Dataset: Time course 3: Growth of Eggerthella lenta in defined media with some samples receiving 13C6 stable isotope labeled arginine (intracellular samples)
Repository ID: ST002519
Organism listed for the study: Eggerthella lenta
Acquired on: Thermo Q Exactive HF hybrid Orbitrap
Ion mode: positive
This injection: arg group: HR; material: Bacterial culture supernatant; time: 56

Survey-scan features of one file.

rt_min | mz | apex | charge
1.25 | 73.084 | 9.0e4 | -
1.25 | 99.948 | 8.5e4 | -
1.25 | 220.170 | 7.5e4 | -
1.26 | 185.165 | 6.8e5 | 1
1.26 | 96.961 | 2.2e5 | -
1.26 | 183.150 | 2.2e5 | -
1.26 | 221.202 | 2.2e5 | -
1.26 | 214.064 | 2.0e5 | -
1.26 | 212.212 | 1.8e5 | -
1.26 | 211.180 | 1.4e5 | -
1.26 | 143.154 | 1.3e5 | -
1.26 | 213.197 | 9.3e4 | -
1.26 | 117.110 | 8.2e4 | -
1.27 | 96.081 | 5.7e5 | -
1.27 | 416.947 | 4.9e5 | -
1.27 | 182.976 | 3.1e5 | -
1.27 | 140.127 | 2.7e5 | -
1.27 | 313.929 | 1.2e5 | -
1.27 | 163.965 | 1.2e5 | -
1.27 | 272.903 | 1.1e5 | -
1.27 | 196.188 | 1.0e5 | -
1.27 | 287.082 | 9.4e4 | -
1.27 | 419.316 | 9.3e4 | -
1.27 | 97.076 | 8.9e4 | -
1.27 | 416.228 | 7.3e4 | -
1.27 | 212.129 | 7.2e4 | -
1.28 | 198.177 | 2.9e5 | -
1.28 | 196.181 | 2.3e5 | -
1.28 | 197.167 | 9.4e4 | -
1.29 | 272.222 | 3.3e5 | -
1.29 | 254.212 | 9.1e4 | -
1.29 | 196.155 | 8.7e4 | -
1.30 | 501.807 | 1.5e5 | -
1.31 | 141.953 | 3.7e5 | -
1.31 | 114.069 | 3.4e5 | -
1.31 | 212.001 | 2.7e5 | -
1.31 | 258.207 | 1.7e5 | -
1.31 | 74.099 | 1.3e5 | -
1.31 | 164.136 | 1.2e5 | -
1.31 | 353.881 | 8.0e4 | -
